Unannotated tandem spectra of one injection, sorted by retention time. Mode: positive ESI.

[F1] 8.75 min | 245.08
S (> 20 %): 119.97 171.01 181.03 213.13 217.16 226.18 227.08. M (5–20 %): 124.98 185.10 189.13 192.00 198.06 199.06 200.16 201.08 203.02 211.98 215.14 216.31 228.05 245.18. W (≤ 5 %): 175.19.

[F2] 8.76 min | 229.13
S (> 20 %): 154.80 180.96 183.04 196.90 201.10 210.37 211.06 212.10. M (5–20 %): 69.97 117.96 151.00 169.08 173.01 175.01 176.04 187.10 193.03 194.19 199.07 200.28. W (≤ 5 %): 185.01 229.17.

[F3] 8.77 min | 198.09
S (> 20 %): 141.07 168.98 170.05 179.00 179.97. M (5–20 %): 69.83 71.92 109.95 124.05 136.96 151.08 152.01 153.03 155.02 155.99 164.92 165.99 181.00 198.10. W (≤ 5 %): 122.93 142.04 162.96.

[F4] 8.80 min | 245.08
S (> 20 %): 119.95 171.06 181.09 213.03 217.15 226.10 227.11. M (5–20 %): 153.13 157.15 170.38 185.05 186.18 191.99 198.16 199.01 200.17 201.03 212.15 216.10 228.13 245.14. W (≤ 5 %): 172.01.

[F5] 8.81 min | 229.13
S (> 20 %): 155.06 176.10 182.98 194.09 197.03 201.03 210.27 211.03 212.07. M (5–20 %): 69.86 116.00 117.99 143.81 154.27 168.50 173.02 175.14 181.10 193.18 199.05. W (≤ 5 %): 200.28 228.96.

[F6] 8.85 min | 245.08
S (> 20 %): 119.91 171.14 181.03 212.93 217.21 226.04 227.10. M (5–20 %): 125.02 170.47 184.30 185.12 186.00 192.03 199.19 200.16 201.11 203.10 209.24 211.99 216.54 228.09 245.01.

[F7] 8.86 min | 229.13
S (> 20 %): 154.94 183.01 193.03 197.02 201.02 210.26 211.06 212.10. M (5–20 %): 117.92 150.96 154.26 175.08 176.17 181.07 194.20. W (≤ 5 %): 69.82 111.01 141.04 144.07 173.14 199.10 200.41.

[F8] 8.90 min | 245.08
S (> 20 %): 119.98 171.05 181.15 212.99 217.06 226.15 227.03. M (5–20 %): 124.95 132.05 167.09 169.65 185.01 191.99 199.22 200.04 201.04 209.10 212.23 215.03 216.36 228.10 244.99.

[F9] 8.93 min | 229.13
S (> 20 %): 154.99 175.05 182.96 193.05 194.10 197.12 201.02 210.26 211.06 212.01. M (5–20 %): 69.92 97.86 150.99 168.85 176.03 180.99 186.90 198.88 200.04 229.12. W (≤ 5 %): 117.90 172.92.

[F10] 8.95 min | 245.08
S (> 20 %): 120.01 170.96 181.07 213.03 217.03 226.19 227.09. M (5–20 %): 96.88 125.04 161.14 183.19 184.14 185.09 186.10 189.16 191.98 198.07 199.16 200.59 202.27 228.11 245.00.

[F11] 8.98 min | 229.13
S (> 20 %): 154.91 174.98 176.17 183.04 193.08 197.09 200.99 210.26 211.07 212.00. M (5–20 %): 69.90 109.07 117.78 129.91 151.07 168.96 172.83 181.15 184.27 194.11 199.11 200.27.

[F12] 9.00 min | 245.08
S (> 20 %): 119.99 170.91 213.11 216.96 226.18 227.11. M (5–20 %): 125.02 181.06 191.89 199.11 201.05 202.18 215.20 228.15 245.03. W (≤ 5 %): 183.06 184.20 185.05 189.07 198.21 199.99 209.17.

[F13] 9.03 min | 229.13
S (> 20 %): 154.92 175.13 183.01 193.09 196.96 201.05 210.14 211.00 212.07. M (5–20 %): 115.88 147.04 151.08 169.08 172.91 176.20 181.08 184.92 187.01 194.24 198.92 200.00 229.20.

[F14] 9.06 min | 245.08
S (> 20 %): 119.97 170.91 180.97 213.10 216.99 226.10 227.13. M (5–20 %): 96.86 120.98 124.97 130.96 156.90 183.02 185.08 186.87 189.05 192.07 197.70 198.94 200.15 228.09 245.14.

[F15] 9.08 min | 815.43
S (> 20 %): 452.83 467.30 481.13 523.01 529.28 615.41 631.82 645.43 695.77 697.36 727.26 740.63 742.51 757.42 771.38 779.20 782.59 783.37 796.20 797.24 800.52 815.55.

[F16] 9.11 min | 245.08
S (> 20 %): 119.95 171.11 213.18 217.15 226.19 227.10. M (5–20 %): 125.04 130.63 152.96 157.01 181.10 185.07 186.80 188.95 191.80 198.90 201.07 202.24 203.14 216.42 228.02 245.16.

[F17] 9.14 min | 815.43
S (> 20 %): 467.19 572.51 644.67 652.42 666.51 755.72 757.44 767.61 771.62 782.57 783.50 797.14. M (5–20 %): 453.06 481.13 557.58 558.62 653.10 687.10 750.63 758.67 769.65 799.79.

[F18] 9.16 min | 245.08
S (> 20 %): 119.89 171.08 213.06 217.01 226.35 227.14. M (5–20 %): 90.03 124.89 135.15 160.78 181.03 185.03 186.06 187.04 189.03 198.96 200.94 203.25 212.17 227.96 230.16 245.12.

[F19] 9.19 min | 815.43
S (> 20 %): 463.46 551.41 729.46 782.76 783.55 797.61. M (5–20 %): 287.14 331.29 466.77 523.28 567.34 644.60 689.37 694.26 706.86 715.37 730.42 735.39 743.55 755.41 769.68 796.73.

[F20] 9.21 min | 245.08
S (> 20 %): 119.99 170.94 213.06 217.00 226.13 227.12. M (5–20 %): 90.00 109.03 133.99 147.19 181.06 182.89 185.12 187.16 188.91 192.02 199.03 203.10 210.24 228.16 230.10 245.20.

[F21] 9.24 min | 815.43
S (> 20 %): 729.55 742.98 755.27 771.35 782.56 783.47 796.37 797.38. M (5–20 %): 385.10 429.35 452.65 467.22 475.63 481.32 483.40 489.10 503.46 526.86 551.58 586.91 594.91 645.24.

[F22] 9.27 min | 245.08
S (> 20 %): 120.01 171.05 201.13 213.14 217.12 226.17 227.06 230.13. M (5–20 %): 88.02 88.77 90.00 124.90 134.03 175.07 183.10 184.99 187.13 188.11 200.23 202.95 216.12 227.92.

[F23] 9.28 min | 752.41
S (> 20 %): 421.98 463.39 507.15 523.31 525.37 551.09 567.37 568.50 569.44 575.48 601.48 632.44 637.41 645.46 689.55 705.95 707.52 708.64 719.75 720.61 733.52 734.54.

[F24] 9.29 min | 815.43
S (> 20 %): 467.39 489.25 503.33 545.36 547.20 551.46 559.45 573.46 587.51 595.40 660.41 729.38 778.33 783.37 796.58 797.59. M (5–20 %): 284.42 600.88 601.66 614.81 647.65 771.60.

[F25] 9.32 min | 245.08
S (> 20 %): 75.82 89.94 120.05 170.96 181.19 182.89 203.16 215.06 216.62 217.22 226.15 227.14. M (5–20 %): 108.98 118.01 146.85 160.09 168.17 175.18 184.24 186.27 212.20 213.18.

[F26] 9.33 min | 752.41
S (> 20 %): 569.42 570.35 645.35 693.43 707.50 708.62 719.50 720.42. M (5–20 %): 404.26 418.88 435.23 463.61 481.19 507.31 638.71 646.60 673.84 690.96 692.27 733.53 734.47 752.57.

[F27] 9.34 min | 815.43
S (> 20 %): 294.48 467.37 469.62 481.29 503.29 532.80 551.58 559.50 573.41 586.73 587.56 652.49 729.71 735.29 771.56 772.52 782.55 783.67 796.43 797.47 798.51. M (5–20 %): 398.35.

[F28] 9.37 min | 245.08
S (> 20 %): 75.85 89.84 108.93 119.05 119.92 147.06 161.05 162.87 171.15 175.06 183.10 184.00 198.91 201.05 203.19 209.06 216.13 217.10 226.10 227.25. M (5–20 %): 100.93 230.17.

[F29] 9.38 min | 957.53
S (> 20 %): 331.20 419.26 479.30 507.31 523.28. M (5–20 %): 287.07 315.28 347.30 359.23 375.33 391.13 435.28 463.34 551.28 761.41 853.49. W (≤ 5 %): 271.11 301.21 303.17 403.33 447.40 491.37.

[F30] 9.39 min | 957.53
S (> 20 %): 331.17 419.24 479.26 507.30 508.30 523.31. M (5–20 %): 287.11 315.26 347.11 359.19 375.19 391.19 403.26 435.26 463.30 480.44 524.33 551.34 853.50 854.56. W (≤ 5 %): 271.14 491.40.

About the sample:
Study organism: Staphylococcus aureus
Acquired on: LTQ Orbitrap XL
Study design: Method development to monitor quorum sensing inhibition versus growth inhibition in MRSA by UPLC-MS. Tracks agr-regulated metabolites (AIP-I, formylated delta-toxin) and a non-agr metabolite (aureusimine B) over time and under inhibitor treatment.
Preparation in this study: Staphylococcus aureus culture extracts analysed by UPLC-MS on an LTQ Orbitrap XL.
Study: Targeted and Untargeted Analysis of Secondary Metabolites to Monitor Growth and Quorum Sensing Inhibition for Methicillin-resistant Staphylococcus aureus (MRSA)
